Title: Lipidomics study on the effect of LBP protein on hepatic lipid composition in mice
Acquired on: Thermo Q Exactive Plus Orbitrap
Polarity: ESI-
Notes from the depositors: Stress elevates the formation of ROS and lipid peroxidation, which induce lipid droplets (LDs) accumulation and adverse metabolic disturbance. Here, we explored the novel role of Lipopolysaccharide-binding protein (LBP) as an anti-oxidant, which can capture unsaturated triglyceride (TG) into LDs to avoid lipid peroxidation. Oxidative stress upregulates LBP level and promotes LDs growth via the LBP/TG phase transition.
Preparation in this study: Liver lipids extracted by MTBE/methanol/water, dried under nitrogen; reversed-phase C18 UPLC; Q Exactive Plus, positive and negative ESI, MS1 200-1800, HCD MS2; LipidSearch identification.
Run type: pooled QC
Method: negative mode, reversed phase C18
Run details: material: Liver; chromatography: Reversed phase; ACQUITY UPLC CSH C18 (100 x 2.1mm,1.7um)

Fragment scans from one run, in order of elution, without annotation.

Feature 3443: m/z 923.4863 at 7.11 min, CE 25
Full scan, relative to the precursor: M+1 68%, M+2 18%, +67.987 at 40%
strong (>30%): 855.498
medium (5-30%): 152.993 241.010 255.231 301.216 391.222 553.273
weak (<5%): 95.055 112.983 233.257 314.802 524.244

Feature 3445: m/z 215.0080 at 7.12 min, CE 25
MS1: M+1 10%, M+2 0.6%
strong (>30%): 215.008
weak (<5%): 214.958 215.056 215.127

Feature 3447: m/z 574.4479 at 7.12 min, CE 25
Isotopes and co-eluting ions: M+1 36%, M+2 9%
strong (>30%): 574.447
weak (<5%): 102.001 143.608 236.246

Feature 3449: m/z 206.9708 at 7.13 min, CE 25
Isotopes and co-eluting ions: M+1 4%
strong (>30%): 162.981 206.971
medium (5-30%): 118.991
weak (<5%): 121.028

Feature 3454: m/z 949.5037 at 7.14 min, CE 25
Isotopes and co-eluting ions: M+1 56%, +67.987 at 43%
strong (>30%): 881.516
medium (5-30%): 100.054 241.010 279.231 303.230 328.993 415.223 577.275 651.543

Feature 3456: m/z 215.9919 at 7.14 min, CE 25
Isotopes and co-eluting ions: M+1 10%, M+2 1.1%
strong (>30%): 215.992
weak (<5%): 144.007

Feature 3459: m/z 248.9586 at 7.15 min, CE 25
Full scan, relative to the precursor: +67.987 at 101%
strong (>30%): 112.984 180.911
weak (<5%): 136.908 198.921

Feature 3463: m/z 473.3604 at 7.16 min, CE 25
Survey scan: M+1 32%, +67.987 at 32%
strong (>30%): 105.017 473.360
medium (5-30%): 174.955 190.927 268.951
weak (<5%): 75.007 144.888 146.937

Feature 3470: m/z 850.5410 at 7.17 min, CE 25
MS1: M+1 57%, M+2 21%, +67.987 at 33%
strong (>30%): 165.127 211.132 225.147 255.231
medium (5-30%): 92.058 168.042 183.137 193.121 224.066 227.127 241.143 356.768 447.767 688.453 704.449
weak (<5%): 89.887 103.860

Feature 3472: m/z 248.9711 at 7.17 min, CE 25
strong (>30%): 112.984 248.971
medium (5-30%): 180.911
weak (<5%): 136.908

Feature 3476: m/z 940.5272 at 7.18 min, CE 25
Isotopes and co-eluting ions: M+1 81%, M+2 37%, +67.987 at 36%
strong (>30%): 112.984
medium (5-30%): 96.958 168.042 180.156 731.875
weak (<5%): 165.862

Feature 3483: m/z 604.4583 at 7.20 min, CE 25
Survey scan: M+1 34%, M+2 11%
strong (>30%): 604.458
weak (<5%): 151.112 151.123 227.710 301.536

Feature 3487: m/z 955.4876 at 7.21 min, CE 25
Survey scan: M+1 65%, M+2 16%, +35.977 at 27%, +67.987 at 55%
strong (>30%): 281.247 327.231 819.514
medium (5-30%): 283.241
weak (<5%): 152.995 241.812 293.203

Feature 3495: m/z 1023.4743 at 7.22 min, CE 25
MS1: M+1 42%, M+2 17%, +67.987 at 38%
strong (>30%): 281.247 327.230 819.513
medium (5-30%): 112.984 190.147 230.274 283.242 330.194 402.938 593.878 675.662 699.820

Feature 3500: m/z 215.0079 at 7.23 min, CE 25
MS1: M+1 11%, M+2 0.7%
strong (>30%): 215.008
weak (<5%): 214.958 215.127

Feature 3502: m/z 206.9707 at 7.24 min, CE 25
strong (>30%): 162.981 206.971
medium (5-30%): 118.991
weak (<5%): 121.028 164.894

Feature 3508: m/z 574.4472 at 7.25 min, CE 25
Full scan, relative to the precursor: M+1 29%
strong (>30%): 574.448
weak (<5%): 110.918 276.858 408.384

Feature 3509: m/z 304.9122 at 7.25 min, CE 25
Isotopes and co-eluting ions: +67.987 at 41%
strong (>30%): 174.954
medium (5-30%): 146.959 158.976
weak (<5%): 126.904 130.982 168.024 189.006 248.919 304.912

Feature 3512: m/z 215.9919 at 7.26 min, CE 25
strong (>30%): 215.992
weak (<5%): 144.007

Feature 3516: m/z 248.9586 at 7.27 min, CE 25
strong (>30%): 112.984 180.911
weak (<5%): 136.908 180.971

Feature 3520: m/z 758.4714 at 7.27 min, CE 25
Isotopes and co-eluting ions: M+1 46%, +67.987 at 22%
strong (>30%): 251.199 253.215 281.225 283.242 325.215 327.230 758.480
medium (5-30%): 91.063 110.920 188.842

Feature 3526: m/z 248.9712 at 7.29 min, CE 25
strong (>30%): 112.984 248.971
medium (5-30%): 180.911
weak (<5%): 136.908

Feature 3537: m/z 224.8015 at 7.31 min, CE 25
strong (>30%): 224.801
medium (5-30%): 126.903

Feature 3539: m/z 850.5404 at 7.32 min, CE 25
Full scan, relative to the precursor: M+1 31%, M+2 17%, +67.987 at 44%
strong (>30%): 125.095 171.101 201.111 255.231
medium (5-30%): 96.958 165.166 174.954 195.229 226.747 279.231 303.232 304.233 480.306 484.782 634.406 790.530

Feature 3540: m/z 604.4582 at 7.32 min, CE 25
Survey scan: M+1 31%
strong (>30%): 604.458
weak (<5%): 108.469 119.511 144.885 283.937

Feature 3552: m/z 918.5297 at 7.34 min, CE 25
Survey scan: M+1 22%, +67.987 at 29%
strong (>30%): 112.984
medium (5-30%): 96.958 186.793 208.232 244.770 363.433 451.399 638.220

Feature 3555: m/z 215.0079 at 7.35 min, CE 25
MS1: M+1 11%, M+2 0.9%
strong (>30%): 215.008
weak (<5%): 215.047 215.057 215.125

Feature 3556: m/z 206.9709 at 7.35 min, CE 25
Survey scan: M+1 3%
strong (>30%): 162.981 206.971
medium (5-30%): 118.991
weak (<5%): 121.027

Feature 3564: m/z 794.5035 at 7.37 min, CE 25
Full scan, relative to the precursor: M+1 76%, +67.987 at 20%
strong (>30%): 794.505
medium (5-30%): 255.230 303.231 452.276
weak (<5%): 144.890 152.081 168.143 192.771 279.230 280.237 304.234 368.773 522.097

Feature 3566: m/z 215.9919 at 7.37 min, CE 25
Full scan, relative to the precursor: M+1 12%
strong (>30%): 215.992
weak (<5%): 144.007

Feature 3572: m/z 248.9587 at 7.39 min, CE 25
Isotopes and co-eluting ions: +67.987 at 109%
strong (>30%): 112.984 180.911

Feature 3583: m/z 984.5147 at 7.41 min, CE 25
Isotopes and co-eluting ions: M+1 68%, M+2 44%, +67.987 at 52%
strong (>30%): 112.984
medium (5-30%): 180.971
weak (<5%): 77.955 110.974 230.747 534.852 548.126 550.423 788.507

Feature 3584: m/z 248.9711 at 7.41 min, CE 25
strong (>30%): 112.984 180.910 248.971
weak (<5%): 136.908 226.828

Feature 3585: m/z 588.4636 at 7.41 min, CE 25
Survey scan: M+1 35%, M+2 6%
strong (>30%): 588.464
weak (<5%): 147.113 301.527 301.567 303.228

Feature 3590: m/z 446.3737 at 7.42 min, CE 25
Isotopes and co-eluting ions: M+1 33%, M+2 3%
strong (>30%): 446.374
weak (<5%): 241.883 387.251 427.842

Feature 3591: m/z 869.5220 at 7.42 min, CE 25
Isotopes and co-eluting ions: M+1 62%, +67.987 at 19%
strong (>30%): 329.246 869.517
medium (5-30%): 152.994 241.010 267.231 285.256 303.231 403.224 565.275
weak (<5%): 78.957 81.894 222.999 231.209 259.024 307.870 499.781

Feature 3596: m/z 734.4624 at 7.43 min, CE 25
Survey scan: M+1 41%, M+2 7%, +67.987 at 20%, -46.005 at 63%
strong (>30%): 225.148 253.216 301.215
medium (5-30%): 211.132 255.231 257.226 303.231 450.261 688.453 734.473
weak (<5%): 82.089 87.054 110.928 112.983 140.010 184.998 193.121 196.035 201.952 301.176 317.876 463.247 674.428

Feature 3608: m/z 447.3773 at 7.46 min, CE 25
strong (>30%): 174.954 242.942 447.378
medium (5-30%): 310.867
weak (<5%): 299.753 369.216

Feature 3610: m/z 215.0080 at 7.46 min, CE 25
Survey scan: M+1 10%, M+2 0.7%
strong (>30%): 215.008
weak (<5%): 214.959 214.969 215.058 215.127

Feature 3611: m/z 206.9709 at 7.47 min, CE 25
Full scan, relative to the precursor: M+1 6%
strong (>30%): 162.981 206.971
medium (5-30%): 118.991
weak (<5%): 121.028
